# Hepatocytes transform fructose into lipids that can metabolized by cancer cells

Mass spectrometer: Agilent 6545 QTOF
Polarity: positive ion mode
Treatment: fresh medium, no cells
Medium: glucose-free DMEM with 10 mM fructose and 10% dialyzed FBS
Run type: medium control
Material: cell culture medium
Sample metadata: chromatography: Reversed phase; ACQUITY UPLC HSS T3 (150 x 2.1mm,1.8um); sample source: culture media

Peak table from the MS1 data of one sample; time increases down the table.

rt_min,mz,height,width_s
2.19,701.4,3.9e2,7
2.20,514.4,3.9e2,6
2.22,848.5,4.0e2,53
2.23,485.4,3.6e2,5
2.25,612.4,6.5e2,9
2.25,269.2,3.8e2,5
2.25,1452.7,2.8e2,9
2.26,432.2,3.9e2,4
2.29,503.3,3.6e2,4
2.32,568.3,6.0e2,7
2.32,267.2,5.3e2,7
2.32,498.8,4.6e2,5
2.32,990.7,2.9e2,4
2.33,272.3,5.7e2,9
2.33,499.3,4.2e2,6
2.33,390.9,3.7e2,20
2.33,725.0,2.9e2,3
2.34,524.3,4.1e2,3
2.34,996.6,2.6e2,4
2.34,880.8,3.6e2,9
2.35,236.2,5.2e2,16
2.35,1650.6,2.4e2,6
2.36,186.2,6.6e2,5
2.36,1254.7,3.4e2,4
2.38,716.4,2.9e2,8
2.40,256.3,4.2e2,13
2.40,572.4,3.7e2,3
2.41,214.9,4.3e2,31
2.41,610.8,2.4e2,3
2.42,184.2,3.3e2,5
2.44,431.2,4.7e2,7
2.44,208.2,4.1e2,5
2.45,313.2,6.4e2,7
2.45,182.2,5.1e2,5
2.46,441.4,6.5e2,8
2.46,379.2,5.5e2,7
2.46,331.1,4.4e2,5
2.46,617.5,4.3e2,8
2.47,469.4,6.5e2,7
2.47,489.3,5.2e2,7
2.50,456.3,6.5e2,7
2.50,848.5,3.9e2,2
2.52,369.2,4.9e2,8
2.52,249.1,4.4e2,6
2.52,393.8,4.3e2,9
2.52,1452.7,2.9e2,3
2.52,892.5,2.6e2,4
2.53,269.2,3.1e2,3
2.53,1342.7,2.7e2,4
2.55,1496.6,4.1e2,72
2.55,716.4,3.9e2,6
2.55,251.1,3.9e2,6
2.55,588.8,3.5e2,9
2.57,323.1,4.2e2,5
2.58,297.2,5.8e2,10
2.59,503.4,3.3e2,8
2.61,295.2,4.3e2,12
2.62,282.3,6.9e2,17
2.64,290.3,6.9e2,10
2.64,880.8,3.2e2,15
2.66,760.5,3.9e2,29
2.68,390.9,4.7e2,6
2.68,764.8,2.7e2,3
2.69,382.3,2.4e2,3
2.69,672.4,2.4e2,3
2.70,219.1,2.6e2,3
2.73,674.5,4.8e2,11
2.73,309.3,4.6e2,5
2.75,600.4,4.1e2,8
2.77,412.9,3.7e2,45
2.78,313.1,3.7e2,2
2.78,588.8,3.3e2,4
2.78,470.3,6.4e2,7
2.78,1254.7,3.2e2,8
2.79,348.3,4.0e2,10
2.79,760.5,3.7e2,12
2.81,251.1,5.0e2,7
2.83,323.1,4.4e2,6
2.84,1452.7,3.2e2,24
2.85,328.1,4.1e2,6
2.87,323.3,3.8e2,8
2.88,390.9,4.7e2,24
2.88,302.3,4.6e2,6
2.88,499.4,4.5e2,7
2.89,1474.7,4.4e2,143
2.90,606.3,3.4e2,5
2.91,522.2,6.5e2,7
2.91,485.4,4.7e2,6
2.91,588.8,3.7e2,9
2.93,653.4,4.3e2,7
2.93,848.5,3.8e2,32
2.93,278.2,4.1e2,6
2.93,653.9,2.5e2,4
2.95,449.1,6.9e2,8
2.95,609.9,5.3e2,10
2.95,214.9,3.1e2,6
2.96,631.4,5.4e2,10
2.96,592.3,5.2e2,9
2.96,295.2,5.2e2,15
2.96,287.2,4.6e2,3
2.97,704.9,5.2e2,135
2.98,609.4,5.9e2,14
3.00,587.9,6.0e2,9
3.02,517.4,5.4e2,17
3.02,892.5,2.6e2,7
3.02,566.8,4.2e2,33
3.02,528.4,2.6e2,11
3.03,543.8,6.5e2,11
3.04,200.2,5.3e2,6
3.05,565.9,5.6e2,15
3.08,1254.7,2.4e2,4
3.10,277.2,5.4e2,15
3.11,658.5,3.7e2,10
3.11,399.2,3.2e2,6
3.12,500.3,3.9e2,6
3.12,214.9,3.4e2,4
3.12,1025.6,3.2e2,3
3.12,334.2,5.5e2,5
3.13,528.4,3.7e2,4
3.14,499.8,4.7e2,11
3.14,242.9,3.9e2,11
3.15,1024.6,5.4e2,12
3.15,981.6,3.9e2,13
3.17,295.2,3.2e2,6
3.19,616.8,4.4e2,27
3.20,390.9,3.7e2,5
3.20,493.4,3.5e2,6
3.21,543.4,5.3e2,11
3.21,477.8,4.3e2,7
3.25,572.4,3.2e2,5
3.27,716.4,3.4e2,24
3.27,902.8,6.6e2,142
3.27,412.9,3.4e2,24
3.30,1496.6,4.0e2,25
3.31,588.8,3.9e2,31
3.31,672.4,3.5e2,4
3.31,786.8,3.3e2,5
3.32,850.5,4.4e2,3
3.33,256.3,6.2e2,9
3.33,206.2,6.0e2,3
3.34,390.9,3.6e2,10
3.35,849.5,6.8e2,12
3.36,258.3,3.4e2,4
3.36,587.4,2.2e2,3
3.37,440.9,4.3e2,38
3.38,880.8,2.6e2,2
3.43,218.2,4.3e2,2
3.46,717.4,6.1e2,11
3.46,535.3,3.2e2,6
3.47,880.8,3.4e2,6
3.51,483.4,5.3e2,9
3.51,1452.7,2.8e2,9
3.51,469.4,4.2e2,6
3.53,705.5,2.8e2,5
3.55,566.8,3.2e2,3
3.56,1276.7,6.2e2,152
3.56,1496.6,3.5e2,29
3.57,253.2,4.6e2,13
3.58,673.4,4.2e2,9
3.58,494.3,3.2e2,4
3.59,661.5,4.4e2,7
3.59,528.4,3.6e2,6
3.61,543.4,3.5e2,7
3.61,531.4,3.7e2,13
3.62,315.3,5.5e2,8
3.63,296.3,4.7e2,8
3.65,566.8,3.3e2,7
3.65,494.3,2.6e2,3
3.66,390.9,3.8e2,12
3.67,543.5,4.0e2,6
3.69,484.4,3.3e2,5
3.70,214.2,4.6e2,5
3.70,584.4,3.9e2,9
3.71,284.3,4.7e2,10
3.72,226.3,2.9e2,4
3.73,760.5,3.4e2,7
3.75,543.4,3.2e2,2
3.75,848.5,2.9e2,6
3.78,1320.7,5.2e2,294
3.78,576.4,3.8e2,6
3.79,716.4,3.2e2,5
3.80,362.3,4.8e2,13
3.81,543.4,3.7e2,4
3.84,258.3,4.0e2,19
3.84,543.4,3.6e2,4
3.85,175.1,4.1e2,3
3.85,240.3,3.1e2,6
3.87,485.4,6.4e2,8
3.87,544.3,6.2e2,7
3.88,283.3,3.6e2,7
3.90,848.5,3.9e2,6
3.91,655.3,3.7e2,11
3.94,543.4,3.9e2,3
3.95,423.3,5.1e2,9
3.96,214.9,4.2e2,5
3.97,543.4,4.7e2,4
4.04,1672.6,3.4e2,4
4.04,764.8,3.0e2,9
4.04,546.4,3.6e2,7
4.05,566.8,3.6e2,16
4.05,588.8,3.6e2,44
4.08,524.4,4.9e2,10
4.08,412.9,4.0e2,52
4.08,1518.6,3.2e2,8
4.09,336.3,3.7e2,6
4.09,250.2,3.8e2,7
4.09,214.9,2.8e2,2
4.10,502.4,4.9e2,13
4.10,502.9,3.8e2,6
4.10,524.9,2.8e2,3
4.11,390.9,3.7e2,21
4.15,986.7,2.8e2,3
4.17,610.8,3.3e2,4
4.18,848.5,3.5e2,10
4.19,480.3,6.7e2,10
4.19,480.8,4.6e2,7
4.19,942.6,4.6e2,11
4.20,458.3,6.4e2,8
4.20,899.6,5.1e2,11
4.20,990.7,3.0e2,21
4.22,528.4,3.0e2,3
4.26,856.6,2.5e2,3
4.27,683.4,4.6e2,5
4.28,458.8,3.7e2,5
4.28,1496.6,3.7e2,17
4.28,1342.7,3.0e2,11
4.28,610.8,2.9e2,8
4.29,786.8,2.6e2,2
4.30,233.2,3.9e2,6
4.33,661.4,4.4e2,12
4.34,436.3,3.9e2,6
4.34,661.9,3.6e2,8
4.34,892.5,3.0e2,24
4.34,286.3,4.4e2,7
4.38,716.4,4.0e2,22
4.38,812.6,3.4e2,8
4.39,572.4,2.7e2,4
4.41,284.3,6.1e2,8
4.42,639.9,4.3e2,7
4.43,768.5,4.0e2,9
4.43,639.4,6.2e2,11
4.44,214.9,3.3e2,3
4.45,617.4,6.1e2,15
4.48,517.4,4.9e2,14
4.48,394.3,4.0e2,8
4.48,459.5,3.5e2,4
4.49,354.3,3.8e2,8
4.50,617.9,5.5e2,13
4.50,760.5,5.2e2,61
4.50,588.8,3.4e2,5
4.51,265.3,4.3e2,4
4.51,341.4,3.9e2,6
4.52,688.5,3.9e2,5
4.52,1474.7,2.9e2,6
4.53,484.4,2.4e2,3
4.54,595.9,5.6e2,13
4.54,672.4,2.5e2,3
4.56,644.5,6.2e2,13
4.57,1166.7,2.9e2,4
4.58,290.2,6.0e2,7
4.58,412.9,4.7e2,27
4.58,434.9,2.4e2,5
4.61,655.3,4.8e2,7
4.61,228.2,3.7e2,5
4.61,257.3,2.7e2,4
4.62,562.3,5.5e2,9
4.63,533.3,6.4e2,9
4.63,573.9,6.1e2,12
4.63,566.8,2.8e2,3
4.63,572.4,3.5e2,14
4.63,616.5,2.8e2,5
4.65,680.5,4.2e2,10
4.65,390.9,3.4e2,22
4.65,638.8,3.2e2,5
4.66,551.3,6.3e2,13
4.66,1084.7,4.0e2,13
4.68,491.2,6.5e2,9
4.68,214.9,5.0e2,6
4.68,551.8,4.9e2,13
4.68,588.8,3.2e2,6
4.69,529.8,4.0e2,9
4.71,1040.6,5.3e2,13
4.72,636.5,4.2e2,9
4.73,1496.6,3.3e2,7
4.73,616.5,3.2e2,6
4.74,402.4,4.6e2,7
4.74,1166.7,3.4e2,15
4.75,1144.7,6.0e2,191
4.75,296.3,3.0e2,5
4.76,279.3,5.7e2,8
4.77,484.4,2.8e2,4
4.77,1474.7,2.7e2,3
4.79,400.4,3.2e2,4
4.79,610.8,3.0e2,9
4.79,1342.7,2.8e2,13
4.80,1276.7,3.9e2,35
4.80,607.5,3.6e2,17
4.81,638.8,3.1e2,6
4.82,588.8,4.0e2,8
4.82,786.8,3.0e2,7
4.82,563.6,2.7e2,6
4.83,1496.6,3.7e2,2
4.84,390.9,4.6e2,22
4.84,528.4,3.3e2,3
4.86,513.4,4.2e2,12
4.88,498.3,4.0e2,7
4.88,214.9,2.4e2,4
4.89,953.6,5.9e2,14
4.92,333.0,3.2e2,3
4.94,814.8,3.6e2,4
4.94,521.3,3.3e2,5
4.94,440.4,2.4e2,4
4.96,425.4,4.1e2,4
4.96,566.8,3.0e2,3
4.97,469.4,5.1e2,11
5.00,1496.6,3.4e2,12
5.01,214.9,3.7e2,5
5.01,1518.6,2.9e2,5
5.03,892.5,4.1e2,42
5.03,1166.7,3.8e2,17
5.03,284.3,3.8e2,9
5.03,565.4,2.6e2,6
5.04,484.4,3.8e2,21
5.05,936.6,2.5e2,3
5.06,458.3,6.6e2,7
5.06,380.3,5.6e2,14
5.07,528.4,3.9e2,24
5.07,286.3,3.4e2,8
5.08,610.8,3.4e2,10
5.09,412.9,4.8e2,17
5.10,501.4,4.2e2,31
5.10,521.3,2.7e2,4
5.13,566.8,2.7e2,6
5.14,257.3,4.6e2,17
5.14,704.5,2.5e2,3
5.16,1078.8,3.8e2,12
5.16,616.5,3.2e2,2
5.16,440.4,2.7e2,3
5.19,195.1,2.5e2,3
5.22,638.8,4.1e2,25
5.23,776.5,6.4e2,14
5.23,936.6,2.9e2,5
5.25,572.4,3.7e2,42
5.25,390.9,3.5e2,3
5.25,1342.7,3.2e2,56
5.26,702.5,4.0e2,21
5.26,644.5,3.1e2,3
5.26,777.5,3.6e2,5
5.29,1078.8,2.7e2,4
5.30,299.3,4.2e2,4
5.31,214.9,3.9e2,30
5.31,704.9,3.0e2,4
5.34,732.4,4.7e2,12
5.35,390.9,3.1e2,7
5.35,672.4,3.0e2,12
5.35,610.8,3.7e2,26
5.37,658.5,6.5e2,25
5.37,600.5,4.3e2,10
5.39,543.3,3.0e2,3
5.40,688.5,3.7e2,10
5.40,820.5,2.7e2,5
5.42,908.6,2.6e2,2
5.45,462.8,3.0e2,21
5.45,615.5,3.2e2,7
5.45,425.2,2.9e2,5
5.46,484.4,4.4e2,19
5.47,501.4,4.9e2,15
5.48,556.4,4.5e2,12
5.49,864.5,2.8e2,10
5.50,616.5,3.7e2,4
5.51,521.3,3.1e2,3
5.52,512.4,4.9e2,12
5.52,936.6,3.4e2,18
5.52,499.3,2.5e2,3
5.53,644.5,3.8e2,7
5.53,390.9,3.8e2,20
5.55,328.4,6.5e2,13
5.55,529.4,3.0e2,6
5.60,425.2,3.7e2,4
5.62,527.4,5.6e2,21
5.63,600.5,3.6e2,6
5.63,761.5,2.9e2,3
5.65,468.4,6.3e2,10
5.65,722.5,2.4e2,4
5.66,616.5,3.2e2,5
5.68,892.5,4.3e2,100
5.68,257.3,2.6e2,9
5.69,571.5,4.5e2,22
5.69,786.8,3.1e2,5
5.69,1276.7,2.8e2,10
5.69,820.5,3.2e2,9
5.73,1166.7,3.8e2,44
5.73,336.3,3.4e2,5
5.73,864.5,3.3e2,7
5.74,660.5,2.5e2,4
5.76,462.8,3.6e2,4
5.77,214.9,3.4e2,11
5.78,315.2,3.9e2,4
5.79,760.5,5.3e2,323
5.80,424.4,4.1e2,11
